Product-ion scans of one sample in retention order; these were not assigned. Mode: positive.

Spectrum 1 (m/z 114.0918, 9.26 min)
96.081: 582
114.093: 10000

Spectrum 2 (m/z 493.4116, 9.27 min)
98.985: 10000
133.101: 4354
141.132: 6329
181.166: 4150
187.038: 5309
211.105: 5103
211.146: 4083
221.141: 4014
240.134: 4830
323.240: 6395
378.821: 4014
383.245: 4014
429.334: 4287
431.342: 4083
435.367: 5577
471.800: 3877
491.234: 4830
491.294: 6735

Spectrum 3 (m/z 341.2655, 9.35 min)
90.976: 770
100.077: 555
136.007: 536
183.087: 575
206.200: 546
213.118: 594
226.046: 624
282.127: 555
285.117: 507
296.295: 1053
299.225: 653
302.149: 565
313.210: 478
327.203: 478
339.124: 546
339.248: 721
339.339: 634
341.265: 10000

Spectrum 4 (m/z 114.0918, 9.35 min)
97.083: 837
114.092: 10000

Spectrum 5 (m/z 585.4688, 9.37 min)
98.033: 365
299.263: 332
301.689: 343
355.278: 730
365.665: 332
383.046: 354
419.244: 343
435.215: 370
442.245: 349
443.328: 605
524.291: 360
531.373: 496
567.622: 381
582.377: 338
583.024: 370
583.247: 343
583.486: 878
585.467: 10000

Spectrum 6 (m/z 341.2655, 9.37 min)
82.944: 704
111.094: 645
122.102: 748
186.109: 630
188.146: 733
205.200: 704
208.126: 733
216.144: 997
228.230: 601
273.071: 733
282.174: 689
296.297: 1173
301.130: 762
325.114: 880
339.257: 806
339.289: 660
339.333: 1334
341.266: 10000

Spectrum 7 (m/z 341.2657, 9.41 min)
114.092: 573
135.120: 475
178.046: 475
194.058: 457
205.077: 483
219.141: 439
265.134: 591
289.224: 430
296.295: 1119
298.129: 635
301.139: 681
301.213: 519
323.182: 564
325.326: 421
329.986: 716
339.153: 439
339.249: 976
341.267: 10000

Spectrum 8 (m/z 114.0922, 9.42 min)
97.085: 671
114.091: 10000

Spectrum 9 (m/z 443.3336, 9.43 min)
153.050: 476
163.048: 628
172.099: 552
202.120: 533
203.112: 476
213.025: 666
260.942: 495
269.072: 552
273.104: 619
291.120: 628
323.246: 647
335.178: 514
377.248: 533
385.154: 580
426.092: 561
441.194: 1132
441.319: 1361
443.335: 10000

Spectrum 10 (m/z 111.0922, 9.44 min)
94.067: 1886
101.010: 1144
111.093: 10000

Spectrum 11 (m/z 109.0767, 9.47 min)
99.515: 1633
109.076: 10000

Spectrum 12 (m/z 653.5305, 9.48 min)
117.091: 593
159.122: 380
256.230: 380
320.756: 454
383.272: 385
425.329: 403
433.244: 391
591.881: 397
612.335: 403
633.454: 385
635.064: 409
646.432: 397
650.408: 949
650.543: 817
651.413: 437
651.509: 1663
651.988: 702
653.531: 10000

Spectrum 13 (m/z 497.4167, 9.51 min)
98.986: 923
103.081: 1085
113.136: 1071
125.059: 897
158.969: 910
172.093: 870
228.062: 910
235.120: 884
254.100: 2048
265.141: 1004
267.162: 884
268.113: 1326
281.143: 870
341.119: 897
457.342: 1353
458.338: 1098
493.383: 950
497.417: 10000

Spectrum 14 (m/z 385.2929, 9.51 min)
120.965: 906
173.128: 823
196.988: 711
206.944: 1032
237.085: 865
303.159: 823
317.216: 1213
330.199: 781
340.319: 781
345.247: 767
349.193: 781
356.092: 823
366.171: 711
383.204: 837
383.273: 753
383.318: 1953
383.359: 865
385.294: 10000

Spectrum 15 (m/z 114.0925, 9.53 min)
96.065: 1952
114.091: 10000

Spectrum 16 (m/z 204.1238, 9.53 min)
87.045: 1815
101.060: 2527
110.066: 1658
130.088: 1448
135.970: 1368
135.995: 1526
138.988: 1526
145.101: 1263
148.100: 2000
158.083: 1237
162.088: 1685
162.960: 1578
163.102: 1632
180.973: 1210
186.110: 1395
187.084: 1632
189.132: 1316
204.125: 10000

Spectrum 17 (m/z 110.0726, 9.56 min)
79.003: 1837
97.012: 1383
100.012: 1542
110.074: 10000

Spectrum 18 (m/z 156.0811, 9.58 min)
110.081: 644
113.109: 606
114.107: 922
156.081: 10000

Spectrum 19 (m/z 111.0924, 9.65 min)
98.967: 456
100.020: 1079
111.093: 10000

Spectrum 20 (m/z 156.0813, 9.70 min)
98.059: 561
111.092: 1525
140.071: 807
156.081: 10000

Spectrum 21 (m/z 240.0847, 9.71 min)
87.044: 1891
87.058: 2073
97.102: 1891
107.048: 2255
112.081: 1600
132.984: 2617
134.075: 3237
141.101: 1309
158.081: 1200
171.052: 1564
171.799: 1127
171.830: 436
172.097: 8584
172.130: 2109
174.098: 1637
180.057: 2146
240.085: 10000

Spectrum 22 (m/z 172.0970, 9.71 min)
101.106: 1718
111.930: 1183
114.090: 1641
167.966: 229
172.099: 10000

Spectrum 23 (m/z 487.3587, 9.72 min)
172.100: 1220
193.090: 594
194.074: 605
254.104: 1293
268.117: 553
270.031: 584
273.167: 730
285.073: 646
297.296: 573
318.140: 626
329.838: 699
347.130: 553
447.246: 584
448.349: 605
485.194: 699
485.282: 615
485.344: 740
487.360: 10000

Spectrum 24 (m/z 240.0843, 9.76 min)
87.042: 1777
144.102: 1265
146.980: 2048
158.079: 3071
160.130: 964
172.096: 10000
173.049: 512
173.101: 1777
174.100: 1868
186.185: 632
194.072: 2169
199.145: 632
209.091: 1385
223.105: 1536
240.081: 8433

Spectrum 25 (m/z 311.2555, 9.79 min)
107.965: 1359
125.106: 1262
135.023: 1093
177.121: 1238
177.166: 1190
184.886: 1093
192.107: 1481
212.173: 1359
219.115: 1068
224.140: 1456
226.091: 1093
230.129: 1213
243.094: 1530
254.103: 1383
264.096: 1165
293.132: 1383
309.207: 1116
311.255: 10000

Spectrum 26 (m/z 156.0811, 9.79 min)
97.073: 1252
99.091: 1749
110.070: 994
127.961: 1093
135.081: 1531
156.081: 10000

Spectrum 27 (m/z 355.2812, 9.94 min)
90.976: 899
110.064: 630
123.092: 506
152.102: 558
226.954: 754
229.126: 465
240.081: 640
244.121: 537
254.137: 434
281.179: 579
283.270: 682
310.352: 620
324.318: 640
337.179: 465
353.178: 558
353.213: 640
353.353: 1838
355.282: 10000

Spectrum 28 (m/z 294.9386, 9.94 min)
86.100: 2433
90.979: 10000
118.974: 1853
158.966: 5635
164.047: 1583
180.145: 1930
210.113: 2355
212.094: 1853
221.875: 2201
223.087: 2278
226.895: 1583
226.953: 8418
227.114: 2046
227.951: 1853
238.099: 2471
253.124: 1506
267.096: 1544
293.164: 1660

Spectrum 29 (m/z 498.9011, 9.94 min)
90.978: 1913
158.965: 3450
162.911: 2406
172.104: 1449
226.951: 10000
240.097: 1565
254.102: 1826
268.119: 2058
294.938: 3682
302.217: 1740
351.164: 1449
362.932: 1565
364.855: 1652
365.038: 1449
395.227: 1508
429.337: 2869
496.319: 1740
497.182: 1536

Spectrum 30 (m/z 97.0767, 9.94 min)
88.005: 2311
97.076: 10000

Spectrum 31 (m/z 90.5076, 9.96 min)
75.017: 2861
75.084: 984
79.000: 1969
79.019: 9106
83.995: 1046
84.997: 1600
87.004: 1938
88.004: 10000
88.024: 9199
89.004: 2123

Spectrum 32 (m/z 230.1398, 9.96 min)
121.104: 1759
124.089: 3284
131.966: 1936
140.997: 1700
143.999: 2317
146.955: 1730
157.030: 2170
160.920: 2024
172.095: 1730
184.172: 1936
187.994: 1818
190.142: 2346
198.133: 1730
207.135: 1877
214.932: 1965
215.122: 1788
218.911: 2112
230.140: 10000

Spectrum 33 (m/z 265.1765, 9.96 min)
85.103: 4824
88.953: 4912
125.130: 5264
145.955: 7720
155.975: 4561
165.112: 7808
176.117: 5527
192.091: 4561
202.905: 5264
205.202: 6313
206.143: 6143
207.124: 10000
208.126: 9736
223.003: 6841
223.162: 5615
228.140: 4736
239.004: 4912
263.085: 6665

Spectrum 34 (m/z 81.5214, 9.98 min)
75.804: 397
79.019: 10000
79.100: 188
80.017: 288

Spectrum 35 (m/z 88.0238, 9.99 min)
78.001: 10000
82.084: 2916
82.994: 9307

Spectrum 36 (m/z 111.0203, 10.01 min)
78.000: 3562
85.951: 1080
87.005: 4436
88.005: 3013
88.023: 1541
89.007: 1747
90.010: 2000
91.007: 1333
95.958: 1609
96.010: 2805
96.999: 2046
98.009: 1793
99.013: 10000
99.948: 1564
100.009: 1931
101.092: 1080
108.021: 1541
109.015: 1356

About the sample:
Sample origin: Homo sapiens
Acquired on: maXis
Preparation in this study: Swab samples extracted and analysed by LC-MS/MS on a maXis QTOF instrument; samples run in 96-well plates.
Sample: material: skin of right hand
Data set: Amazon skin and environmental samples
Accession: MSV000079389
